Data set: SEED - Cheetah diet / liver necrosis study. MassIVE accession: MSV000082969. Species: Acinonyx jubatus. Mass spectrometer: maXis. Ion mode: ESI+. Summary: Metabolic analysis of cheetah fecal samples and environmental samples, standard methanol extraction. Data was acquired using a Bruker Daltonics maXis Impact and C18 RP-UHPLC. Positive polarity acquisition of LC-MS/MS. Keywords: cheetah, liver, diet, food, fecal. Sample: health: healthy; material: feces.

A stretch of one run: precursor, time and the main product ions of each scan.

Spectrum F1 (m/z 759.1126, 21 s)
623.0340 -- 15; 622.0287 -- 100; 138.0919 -- 16; 121.0640 -- 32

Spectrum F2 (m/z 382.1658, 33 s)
284.0981 -- 4; 283.0963 -- 15; 221.0545 -- 3; 220.0495 -- 35; 203.0455 -- 9
202.0387 -- 100; 192.0526 -- 4; 185.0292 -- 6; 184.0280 -- 97; 174.0423 -- 14
156.0323 -- 7; 138.0239 -- 4; 84.9587 -- 8

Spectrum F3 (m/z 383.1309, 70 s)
242.0458 -- 3; 241.0373 -- 15; 239.0237 -- 16; 225.0283 -- 45; 224.0322 -- 11
223.0286 -- 100; 221.0119 -- 34; 159.0910 -- 6; 127.0103 -- 4

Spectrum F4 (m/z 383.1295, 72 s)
243.0368 -- 9; 241.0355 -- 18; 240.0260 -- 6; 239.0235 -- 17; 226.0309 -- 3
225.0280 -- 39; 224.0329 -- 11; 223.0285 -- 100; 222.0165 -- 4; 221.0134 -- 48
159.0925 -- 8

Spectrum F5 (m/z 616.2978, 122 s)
558.0192 -- 19; 540.0084 -- 100; 477.9907 -- 51; 475.9984 -- 17; 455.9882 -- 10
416.9633 -- 10; 415.9794 -- 18; 413.9789 -- 25; 373.9635 -- 8; 333.9468 -- 10
331.9513 -- 12; 287.9465 -- 10; 241.0931 -- 15; 229.1548 -- 29

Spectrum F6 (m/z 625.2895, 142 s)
623.0322 -- 30; 622.0285 -- 100; 558.0152 -- 5; 540.0054 -- 13; 477.9893 -- 5
393.9713 -- 3

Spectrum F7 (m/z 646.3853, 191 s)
419.2110 -- 17; 401.2009 -- 15; 340.2590 -- 20; 326.1689 -- 17; 306.1301 -- 35
231.0951 -- 23; 228.1795 -- 16; 227.1743 -- 100; 215.1387 -- 23; 205.0805 -- 28
199.1803 -- 76; 197.1259 -- 15; 187.0703 -- 44; 86.0962 -- 41

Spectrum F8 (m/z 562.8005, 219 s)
370.1362 -- 4; 259.1043 -- 5; 241.0925 -- 6; 217.0804 -- 6; 216.1414 -- 12
215.1397 -- 100; 214.1195 -- 9; 211.1417 -- 4; 183.1531 -- 4; 172.0724 -- 12
169.1321 -- 6; 155.0461 -- 4; 127.0505 -- 4; 70.0639 -- 7

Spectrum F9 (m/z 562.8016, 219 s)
503.1675 -- 9; 485.1429 -- 7; 340.1579 -- 5; 313.1552 -- 5; 241.0916 -- 8
217.0833 -- 14; 216.1420 -- 10; 215.1385 -- 100; 214.1191 -- 12; 201.1243 -- 5
186.1243 -- 7; 172.0719 -- 12; 169.1349 -- 7; 70.0648 -- 12

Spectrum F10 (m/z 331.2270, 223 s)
331.2281 -- 56; 313.2158 -- 29; 295.2053 -- 26; 271.2053 -- 71; 265.1942 -- 23
254.1979 -- 33; 253.1946 -- 100; 175.1116 -- 37; 161.0960 -- 52; 159.1180 -- 35
157.1006 -- 48; 147.1151 -- 46; 145.1006 -- 25; 107.0854 -- 31

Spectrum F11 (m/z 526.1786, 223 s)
521.1752 -- 5; 505.1651 -- 12; 504.1660 -- 27; 503.1629 -- 100; 487.1508 -- 6
486.1516 -- 15; 485.1520 -- 65; 467.1419 -- 5; 423.2030 -- 5; 405.1952 -- 9
388.1896 -- 3; 387.1843 -- 14; 369.1766 -- 5; 232.9635 -- 3

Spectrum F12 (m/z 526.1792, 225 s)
521.1713 -- 7; 505.1623 -- 11; 504.1642 -- 26; 503.1609 -- 100; 487.1567 -- 8
486.1560 -- 22; 485.1535 -- 55; 423.2086 -- 14; 410.1695 -- 7; 405.1949 -- 14
387.1837 -- 15; 369.1710 -- 9; 215.1381 -- 11; 185.0934 -- 16

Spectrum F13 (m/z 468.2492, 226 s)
468.2485 -- 7; 345.1789 -- 17; 344.1742 -- 100; 343.1655 -- 17; 286.1652 -- 4
285.1599 -- 20; 225.1385 -- 3

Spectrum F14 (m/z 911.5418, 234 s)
911.5440 -- 26; 698.4163 -- 28; 697.4128 -- 81; 669.4153 -- 15; 585.3339 -- 27
584.3306 -- 100; 485.2633 -- 19; 471.2439 -- 30; 455.2873 -- 19; 372.1802 -- 25
358.1626 -- 24; 229.1168 -- 18; 227.1749 -- 28; 215.1390 -- 40

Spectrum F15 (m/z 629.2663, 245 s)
629.2621 -- 100; 622.0253 -- 13; 592.3143 -- 11; 591.3174 -- 24; 507.2009 -- 33
506.1977 -- 79; 505.1917 -- 12; 401.1403 -- 15; 400.1281 -- 21; 399.1240 -- 52
383.1245 -- 12; 382.1169 -- 11; 381.1116 -- 30; 343.1641 -- 52

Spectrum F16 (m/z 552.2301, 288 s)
512.2023 -- 15; 511.2030 -- 69; 509.1880 -- 15; 494.1931 -- 31; 493.1920 -- 85
432.2480 -- 8; 431.2509 -- 32; 429.2253 -- 13; 414.2374 -- 25; 413.2370 -- 100
411.2169 -- 15; 396.2303 -- 21; 395.2271 -- 76; 393.2142 -- 15

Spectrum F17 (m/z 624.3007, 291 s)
622.0292 -- 100; 558.0181 -- 4; 540.0061 -- 12; 477.9908 -- 5

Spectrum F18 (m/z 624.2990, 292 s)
622.0286 -- 100; 558.0170 -- 4; 540.0064 -- 11; 477.9899 -- 4

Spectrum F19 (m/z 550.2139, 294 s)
546.2096 -- 11; 545.2107 -- 31; 529.2040 -- 8; 528.2062 -- 25; 527.1990 -- 100
511.1897 -- 8; 510.1896 -- 13; 509.1878 -- 54; 448.2497 -- 22; 447.2421 -- 84
430.2380 -- 10; 429.2350 -- 33; 412.2202 -- 9; 411.2228 -- 36

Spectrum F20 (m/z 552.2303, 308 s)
529.2128 -- 51; 513.1975 -- 13; 512.2114 -- 21; 511.2055 -- 92; 495.1991 -- 12
494.1931 -- 15; 493.1915 -- 78; 432.2549 -- 11; 431.2471 -- 37; 414.2421 -- 19
413.2376 -- 100; 396.2285 -- 20; 395.2273 -- 90; 201.1638 -- 13

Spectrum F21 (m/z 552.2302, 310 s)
530.2173 -- 10; 529.2153 -- 37; 512.2081 -- 22; 511.2044 -- 78; 494.1967 -- 24
493.1928 -- 100; 432.2506 -- 9; 431.2470 -- 30; 414.2403 -- 24; 413.2366 -- 91
396.2305 -- 23; 395.2262 -- 82; 201.1636 -- 8; 163.1486 -- 8

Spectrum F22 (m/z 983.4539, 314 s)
888.4835 -- 6; 887.4905 -- 15; 886.4909 -- 56; 885.4864 -- 100; 787.5211 -- 12
547.2265 -- 11; 530.2178 -- 11; 529.2169 -- 35; 517.2194 -- 7; 511.2029 -- 18
398.2772 -- 12; 397.2735 -- 61; 357.2818 -- 9; 142.9386 -- 6

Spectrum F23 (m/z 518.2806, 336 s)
495.2625 -- 19; 477.2567 -- 11; 468.2745 -- 15; 467.2677 -- 59; 451.2579 -- 5
450.2615 -- 18; 449.2587 -- 85; 433.2505 -- 6; 432.2533 -- 22; 431.2461 -- 100
414.2386 -- 22; 413.2376 -- 82; 396.2293 -- 5; 395.2272 -- 25

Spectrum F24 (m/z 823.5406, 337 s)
823.5386 -- 100; 821.5228 -- 76; 820.5197 -- 9; 805.5080 -- 16; 624.3585 -- 10
467.2570 -- 8; 466.2700 -- 8; 465.2543 -- 23; 449.2623 -- 10; 447.2391 -- 11
435.2462 -- 12; 431.2532 -- 17; 429.2399 -- 18; 373.2664 -- 8

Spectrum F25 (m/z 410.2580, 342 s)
400.7375 -- 86; 355.2610 -- 61; 326.2485 -- 55; 325.2553 -- 100; 319.2456 -- 67
309.2607 -- 93; 295.2096 -- 56; 161.1319 -- 58; 145.1027 -- 82; 109.0990 -- 56
107.0852 -- 59

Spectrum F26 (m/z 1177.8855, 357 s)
786.5964 -- 8; 785.5925 -- 16; 376.2939 -- 5; 375.2899 -- 19; 359.2857 -- 4
358.2829 -- 26; 357.2795 -- 100; 339.2692 -- 6

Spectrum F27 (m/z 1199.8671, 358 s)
809.5801 -- 3; 808.5772 -- 10; 807.5739 -- 20; 434.2966 -- 3; 433.2928 -- 12
417.2889 -- 4; 416.2863 -- 26; 415.2824 -- 100; 413.2665 -- 3

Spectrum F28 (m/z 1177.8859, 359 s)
786.5962 -- 6; 785.5927 -- 12; 376.2932 -- 5; 375.2898 -- 17; 359.2859 -- 3
358.2831 -- 26; 357.2796 -- 100; 339.2689 -- 6

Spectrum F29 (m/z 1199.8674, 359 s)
808.5773 -- 9; 807.5742 -- 16; 433.2931 -- 12; 417.2892 -- 4; 416.2863 -- 26
415.2827 -- 100; 414.2700 -- 7; 413.2668 -- 22

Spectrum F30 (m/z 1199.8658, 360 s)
808.5722 -- 5; 807.5734 -- 14; 433.2942 -- 15; 417.2881 -- 3; 416.2866 -- 24
415.2825 -- 100; 414.2696 -- 20; 413.2666 -- 73

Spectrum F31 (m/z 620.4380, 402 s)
559.0194 -- 6; 558.0171 -- 32; 541.0098 -- 12; 540.0060 -- 100; 477.9892 -- 45
475.9945 -- 21; 457.9794 -- 5; 455.9850 -- 15; 415.9724 -- 11; 413.9799 -- 13
393.9721 -- 19; 351.9605 -- 8; 333.9506 -- 7; 331.9529 -- 8

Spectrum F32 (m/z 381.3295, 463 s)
381.3307 -- 100; 366.3048 -- 4; 365.3010 -- 9; 363.3205 -- 15; 347.2876 -- 5
145.0423 -- 7; 129.0468 -- 14; 111.0352 -- 7

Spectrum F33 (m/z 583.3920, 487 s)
583.3929 -- 100

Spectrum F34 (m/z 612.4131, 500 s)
612.4136 -- 100; 283.2624 -- 7; 184.8849 -- 5

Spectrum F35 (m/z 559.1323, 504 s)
559.1320 -- 100; 358.0707 -- 3; 357.0710 -- 7; 356.0695 -- 3; 301.0653 -- 4
300.0625 -- 3; 299.0677 -- 4; 287.0117 -- 4; 286.0087 -- 2; 283.0546 -- 2
226.0443 -- 3; 225.0616 -- 6; 224.0658 -- 3; 223.0633 -- 7

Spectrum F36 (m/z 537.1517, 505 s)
371.0972 -- 14; 357.0709 -- 24; 356.0695 -- 32; 355.0706 -- 100; 299.0630 -- 35
287.0091 -- 10; 286.0105 -- 14; 285.0111 -- 56; 281.0508 -- 28; 268.0004 -- 14
267.0003 -- 34; 225.0451 -- 36; 224.0645 -- 12; 223.0656 -- 49

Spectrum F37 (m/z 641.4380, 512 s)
641.4354 -- 100; 312.3041 -- 6; 311.2924 -- 8; 283.2673 -- 16; 171.0116 -- 6

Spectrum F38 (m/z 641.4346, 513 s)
641.4348 -- 100; 638.6113 -- 6; 447.2940 -- 6; 391.3126 -- 5; 311.2969 -- 30
284.8139 -- 7; 283.2632 -- 18; 153.0047 -- 6

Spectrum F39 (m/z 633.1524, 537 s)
633.1503 -- 100; 373.1041 -- 4; 358.0689 -- 4; 357.0682 -- 11; 356.0745 -- 5
355.0682 -- 6; 301.0584 -- 5; 299.0657 -- 4; 287.0144 -- 4; 285.0125 -- 4
283.2678 -- 4; 225.0501 -- 4; 224.0680 -- 4; 223.0651 -- 5

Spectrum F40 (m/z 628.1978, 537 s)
371.1004 -- 24; 359.0285 -- 22; 357.0667 -- 22; 356.0717 -- 43; 355.0719 -- 100
341.0190 -- 21; 299.0613 -- 38; 285.0103 -- 29; 281.0512 -- 23; 267.0005 -- 17
225.0436 -- 20; 224.0655 -- 15; 223.0639 -- 73; 73.0463 -- 12

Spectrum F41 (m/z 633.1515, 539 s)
633.1509 -- 100; 373.1031 -- 3; 361.0311 -- 4; 358.0722 -- 3; 357.0700 -- 13
356.0705 -- 5; 355.0715 -- 8; 301.0594 -- 4; 300.0629 -- 3; 287.0072 -- 4
286.0135 -- 2; 285.0117 -- 3; 225.0570 -- 4; 223.0651 -- 6

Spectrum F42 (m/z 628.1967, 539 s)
371.1034 -- 17; 359.0270 -- 23; 357.0691 -- 16; 356.0728 -- 35; 355.0700 -- 100
341.0211 -- 15; 300.0637 -- 13; 299.0635 -- 35; 285.0108 -- 32; 281.0497 -- 17
267.0007 -- 20; 225.0433 -- 25; 224.0657 -- 10; 223.0640 -- 53

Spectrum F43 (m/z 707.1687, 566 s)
707.1707 -- 100; 361.0278 -- 4; 357.0660 -- 6; 356.0676 -- 5; 355.0701 -- 5
343.0163 -- 2; 342.0161 -- 2; 301.0611 -- 2; 300.0584 -- 3; 282.0517 -- 2
281.0512 -- 2; 225.0419 -- 2; 224.0646 -- 3; 223.0664 -- 3

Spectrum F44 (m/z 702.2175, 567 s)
430.0919 -- 13; 429.0912 -- 28; 373.0953 -- 12; 371.1015 -- 36; 360.0315 -- 13
359.0279 -- 26; 357.0661 -- 22; 356.0718 -- 36; 355.0697 -- 100; 341.0150 -- 14
299.0641 -- 37; 285.0099 -- 30; 281.0478 -- 12; 223.0636 -- 34

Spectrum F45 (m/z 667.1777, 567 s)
429.0905 -- 36; 360.0317 -- 37; 359.0292 -- 100; 355.0703 -- 51; 343.0176 -- 21
341.0185 -- 86; 311.2946 -- 42; 299.0609 -- 20; 285.0116 -- 28; 239.0950 -- 29
225.0446 -- 38; 221.0830 -- 20; 149.0452 -- 20; 147.0654 -- 22

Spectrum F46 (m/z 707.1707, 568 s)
707.1698 -- 100; 431.0858 -- 3; 361.0311 -- 3; 360.0310 -- 3; 357.0695 -- 9
356.0728 -- 3; 355.0706 -- 3; 341.0197 -- 2; 299.0623 -- 3; 287.0081 -- 3
285.0100 -- 3; 225.0607 -- 2; 225.0457 -- 2; 223.0632 -- 5

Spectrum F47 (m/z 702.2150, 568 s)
429.0919 -- 26; 371.1007 -- 29; 359.0286 -- 45; 357.0715 -- 25; 356.0709 -- 40
355.0698 -- 100; 341.0193 -- 24; 299.0626 -- 39; 297.0816 -- 16; 285.0087 -- 38
281.0520 -- 20; 267.0000 -- 22; 225.0439 -- 18; 223.0632 -- 67

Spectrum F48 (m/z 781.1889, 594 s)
781.1893 -- 100; 431.0876 -- 3; 361.0307 -- 4; 359.0290 -- 5; 358.0693 -- 4
357.0669 -- 11; 356.0675 -- 11; 355.0706 -- 13; 300.0634 -- 6; 299.0645 -- 4
285.0093 -- 4; 283.0511 -- 4; 281.0519 -- 4; 223.0626 -- 4

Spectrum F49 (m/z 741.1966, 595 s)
415.0384 -- 31; 359.0298 -- 49; 355.0725 -- 26; 341.0186 -- 35; 301.0576 -- 18
300.0639 -- 21; 299.0630 -- 100; 281.0515 -- 59; 239.0940 -- 23; 225.0419 -- 15
221.0834 -- 21; 167.0571 -- 24; 149.0443 -- 43; 147.0657 -- 22

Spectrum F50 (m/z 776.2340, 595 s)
429.0883 -- 19; 372.1040 -- 12; 371.1031 -- 33; 359.0302 -- 29; 357.0686 -- 17
356.0716 -- 35; 355.0713 -- 100; 341.0159 -- 16; 300.0627 -- 11; 299.0620 -- 37
285.0113 -- 17; 281.0515 -- 18; 225.0440 -- 12; 223.0644 -- 28

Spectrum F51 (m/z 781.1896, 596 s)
781.1892 -- 100; 431.0855 -- 5; 371.1039 -- 4; 361.0273 -- 6; 359.0283 -- 5
358.0710 -- 5; 357.0701 -- 17; 356.0719 -- 12; 355.0714 -- 17; 301.0603 -- 9
300.0622 -- 6; 299.0627 -- 10; 285.0107 -- 6; 223.0648 -- 6

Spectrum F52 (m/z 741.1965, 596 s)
415.0364 -- 26; 359.0297 -- 55; 355.0732 -- 27; 341.0197 -- 28; 300.0631 -- 30
299.0636 -- 100; 281.0516 -- 50; 239.0962 -- 30; 225.0440 -- 27; 221.0849 -- 27
167.0565 -- 21; 149.0448 -- 44; 147.0663 -- 20; 73.0464 -- 21

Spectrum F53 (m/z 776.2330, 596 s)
445.1222 -- 12; 429.0915 -- 20; 372.1009 -- 12; 371.1027 -- 25; 360.0312 -- 14
359.0320 -- 34; 357.0691 -- 21; 356.0704 -- 32; 355.0713 -- 100; 341.0186 -- 14
299.0629 -- 43; 285.0106 -- 19; 281.0513 -- 15; 223.0642 -- 35

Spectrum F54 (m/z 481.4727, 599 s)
310.3155 -- 11; 299.3071 -- 9; 283.2833 -- 18; 282.2808 -- 92; 281.2930 -- 5
243.2402 -- 4; 227.2169 -- 13; 226.2174 -- 100; 225.2315 -- 11; 198.1857 -- 26
184.8906 -- 5

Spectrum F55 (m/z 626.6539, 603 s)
625.0363 -- 9; 624.0354 -- 100; 623.0328 -- 98; 622.0337 -- 6; 559.0210 -- 11
542.0094 -- 10; 541.0179 -- 19; 478.9910 -- 7; 477.9916 -- 6; 476.9892 -- 5
394.9637 -- 5; 355.0713 -- 6; 267.9386 -- 4; 190.9013 -- 11

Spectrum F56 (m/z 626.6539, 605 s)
625.0358 -- 17; 624.0336 -- 81; 623.0308 -- 100; 622.0281 -- 4; 542.0146 -- 9
541.0062 -- 17; 478.9917 -- 5; 456.9893 -- 5; 415.9656 -- 4; 413.9733 -- 4
355.0702 -- 7; 331.9480 -- 4; 291.9400 -- 5; 190.9041 -- 7

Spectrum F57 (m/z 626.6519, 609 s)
625.0425 -- 12; 624.0325 -- 79; 623.0336 -- 100; 559.0177 -- 7; 542.0154 -- 9
541.0095 -- 20; 478.9881 -- 6; 478.0075 -- 6; 476.9941 -- 6; 456.9890 -- 6
394.9730 -- 7; 355.0695 -- 9; 287.9501 -- 6; 190.9003 -- 9

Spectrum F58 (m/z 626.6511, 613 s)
625.0306 -- 11; 624.0349 -- 71; 623.5245 -- 4; 623.0317 -- 100; 622.0281 -- 5
560.0131 -- 5; 559.0219 -- 8; 542.0167 -- 9; 541.0125 -- 17; 478.9980 -- 7
477.0023 -- 6; 393.9740 -- 6; 290.9410 -- 4; 190.9044 -- 5

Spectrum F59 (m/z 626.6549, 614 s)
625.0383 -- 11; 624.0350 -- 81; 623.0335 -- 100; 622.0259 -- 5; 559.0234 -- 6
542.0122 -- 6; 541.0079 -- 18; 479.9889 -- 6; 478.9914 -- 5; 477.9938 -- 8
456.9885 -- 5; 331.9616 -- 8; 223.0647 -- 5; 190.8991 -- 6

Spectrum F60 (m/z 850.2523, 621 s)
430.0922 -- 14; 429.0900 -- 23; 373.0897 -- 11; 371.1013 -- 28; 360.0321 -- 12
359.0304 -- 19; 357.0686 -- 22; 356.0707 -- 33; 355.0715 -- 100; 341.0203 -- 15
299.0623 -- 27; 285.0109 -- 19; 281.0510 -- 12; 223.0640 -- 22

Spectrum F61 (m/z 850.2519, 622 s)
430.0905 -- 10; 429.0887 -- 21; 373.0967 -- 12; 372.1022 -- 10; 371.1013 -- 45
359.0301 -- 25; 357.0708 -- 22; 356.0711 -- 26; 355.0709 -- 100; 341.0190 -- 14
299.0616 -- 28; 285.0096 -- 18; 281.0512 -- 14; 223.0634 -- 19

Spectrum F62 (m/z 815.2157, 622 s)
415.0405 -- 17; 359.0302 -- 17; 357.0691 -- 22; 356.0704 -- 33; 355.0696 -- 100
341.0182 -- 13; 299.0624 -- 50; 285.0105 -- 18; 281.0506 -- 23; 239.0949 -- 28
225.0447 -- 12; 221.0850 -- 22; 149.0443 -- 17; 147.0643 -- 14

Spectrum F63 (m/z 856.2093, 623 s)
856.2054 -- 100; 431.0826 -- 17; 430.0904 -- 15; 373.1000 -- 14; 372.0997 -- 13
359.0324 -- 13; 358.0717 -- 20; 357.0670 -- 68; 356.0687 -- 31; 355.0699 -- 58
343.0186 -- 14; 299.0635 -- 19; 285.0101 -- 15; 223.0660 -- 14

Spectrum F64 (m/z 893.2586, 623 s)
445.1157 -- 10; 430.0917 -- 10; 429.0892 -- 25; 371.1015 -- 28; 360.0295 -- 10
359.0298 -- 26; 357.0695 -- 17; 356.0723 -- 31; 355.0704 -- 100; 299.0635 -- 24
281.0510 -- 13; 239.0947 -- 10; 223.0654 -- 19; 149.0447 -- 10

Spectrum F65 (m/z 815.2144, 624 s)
415.0389 -- 16; 359.0307 -- 28; 357.0667 -- 25; 356.0727 -- 27; 355.0704 -- 100
300.0642 -- 15; 299.0638 -- 51; 285.0103 -- 19; 281.0489 -- 24; 239.0955 -- 40
225.0432 -- 12; 221.0862 -- 18; 167.0552 -- 14; 149.0443 -- 17

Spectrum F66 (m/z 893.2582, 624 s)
446.1221 -- 11; 429.0904 -- 24; 372.1076 -- 12; 371.0995 -- 27; 359.0308 -- 33
357.0661 -- 14; 356.0701 -- 40; 355.0711 -- 100; 299.0644 -- 33; 285.0080 -- 21
281.0479 -- 15; 239.0964 -- 18; 223.0661 -- 15; 221.0828 -- 12

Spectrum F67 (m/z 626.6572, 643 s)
625.0349 -- 5; 624.0377 -- 67; 623.0333 -- 100; 622.0258 -- 6; 560.0175 -- 4
559.0214 -- 6; 542.0120 -- 7; 541.0090 -- 25; 478.9934 -- 5; 477.9883 -- 6
476.9991 -- 5; 456.9903 -- 4; 415.9726 -- 5; 223.0651 -- 4

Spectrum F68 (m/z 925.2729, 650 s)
445.1187 -- 19; 430.0877 -- 13; 429.0889 -- 34; 372.1009 -- 15; 371.1024 -- 52
359.0292 -- 29; 357.0681 -- 19; 356.0707 -- 39; 355.0709 -- 100; 341.0193 -- 17
299.0623 -- 28; 285.0112 -- 16; 281.0523 -- 14; 223.0641 -- 17

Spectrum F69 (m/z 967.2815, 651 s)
445.1176 -- 15; 431.0887 -- 14; 430.0883 -- 20; 429.0895 -- 53; 371.1010 -- 36
360.0308 -- 14; 359.0304 -- 33; 357.0685 -- 18; 356.0728 -- 32; 355.0710 -- 100
341.0177 -- 23; 299.0611 -- 19; 281.0526 -- 17; 239.0942 -- 15

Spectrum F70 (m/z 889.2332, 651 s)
430.0901 -- 30; 429.0880 -- 94; 415.0403 -- 26; 360.0307 -- 27; 359.0283 -- 97
356.0706 -- 49; 355.0706 -- 100; 341.0174 -- 33; 299.0613 -- 44; 285.0089 -- 19
239.0950 -- 57; 225.0411 -- 39; 221.0838 -- 30; 149.0445 -- 25

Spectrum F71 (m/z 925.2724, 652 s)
445.1190 -- 16; 430.0889 -- 13; 429.0894 -- 42; 372.1051 -- 17; 371.1016 -- 46
359.0302 -- 29; 357.0711 -- 23; 356.0719 -- 35; 355.0706 -- 100; 341.0190 -- 16
300.0611 -- 13; 299.0626 -- 28; 281.0512 -- 12; 223.0622 -- 16

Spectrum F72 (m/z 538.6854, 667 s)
536.6192 -- 10; 471.7965 -- 9; 453.7876 -- 17; 426.7995 -- 15; 408.7867 -- 23
381.8004 -- 12; 363.7892 -- 14; 336.8059 -- 9; 318.7904 -- 27; 299.2996 -- 10
283.2812 -- 31; 282.2796 -- 100; 281.2955 -- 20; 280.2670 -- 13

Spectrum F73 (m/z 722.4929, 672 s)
686.4396 -- 32; 685.4368 -- 100; 665.4590 -- 5; 664.4592 -- 15; 663.4537 -- 39
609.3943 -- 6; 608.3949 -- 22; 607.3911 -- 49; 553.3395 -- 4; 552.3356 -- 17
551.3293 -- 50; 496.2733 -- 13; 495.2674 -- 46; 439.2059 -- 10

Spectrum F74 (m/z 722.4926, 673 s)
686.4393 -- 29; 685.4366 -- 100; 664.4579 -- 14; 663.4525 -- 30; 609.3989 -- 4
608.3977 -- 21; 607.3923 -- 42; 553.3403 -- 3; 552.3354 -- 17; 551.3289 -- 48
496.2734 -- 13; 495.2685 -- 45; 439.2061 -- 7

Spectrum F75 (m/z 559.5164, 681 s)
559.5195 -- 100; 557.4341 -- 5

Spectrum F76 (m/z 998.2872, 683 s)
445.1182 -- 24; 431.0876 -- 16; 430.0875 -- 16; 429.0912 -- 41; 372.0992 -- 20
371.0997 -- 73; 359.0312 -- 27; 357.0673 -- 31; 356.0695 -- 37; 355.0710 -- 100
341.0187 -- 16; 299.0621 -- 30; 281.0519 -- 15; 223.0639 -- 24

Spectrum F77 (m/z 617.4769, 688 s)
615.5825 -- 6; 561.5210 -- 5; 560.5255 -- 33; 559.5174 -- 100; 558.0197 -- 10
540.0086 -- 31; 477.9890 -- 19; 475.9877 -- 11; 457.9865 -- 4; 455.9848 -- 6
415.9644 -- 6; 413.9734 -- 3; 393.9717 -- 10; 289.9453 -- 5

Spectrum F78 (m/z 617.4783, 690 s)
615.5791 -- 18; 560.5247 -- 39; 559.5168 -- 100; 558.0184 -- 26; 540.0068 -- 86
477.9897 -- 36; 475.9948 -- 21; 455.9901 -- 15; 415.9744 -- 13; 414.9606 -- 8
413.9792 -- 15; 393.9696 -- 13; 331.9551 -- 7; 289.9420 -- 11

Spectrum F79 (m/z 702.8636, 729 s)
430.9145 -- 7; 362.9255 -- 11; 294.9365 -- 4; 227.9549 -- 4; 226.9515 -- 100
158.9639 -- 27; 90.9782 -- 7

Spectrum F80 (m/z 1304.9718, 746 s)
1304.9723 -- 20; 713.9650 -- 6; 711.9518 -- 21; 704.9604 -- 6; 703.9628 -- 40
702.9573 -- 9; 701.9626 -- 100; 701.8724 -- 4; 685.9496 -- 12; 684.9531 -- 6
683.9511 -- 15; 622.0280 -- 4

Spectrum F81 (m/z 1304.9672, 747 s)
1304.9670 -- 20; 713.9632 -- 9; 712.9615 -- 5; 711.9535 -- 24; 704.9664 -- 8
703.9564 -- 38; 702.9628 -- 17; 701.9588 -- 100; 701.8799 -- 5; 685.9536 -- 9
683.9517 -- 19; 683.8712 -- 4; 622.0520 -- 6; 266.9081 -- 4

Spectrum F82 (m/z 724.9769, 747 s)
713.9604 -- 8; 712.9768 -- 6; 711.9565 -- 23; 705.9882 -- 9; 703.9601 -- 30
702.9680 -- 16; 701.9556 -- 100; 685.9572 -- 10; 683.9480 -- 22; 681.9575 -- 10
637.9520 -- 7; 622.0263 -- 5; 602.0249 -- 5; 582.0120 -- 9
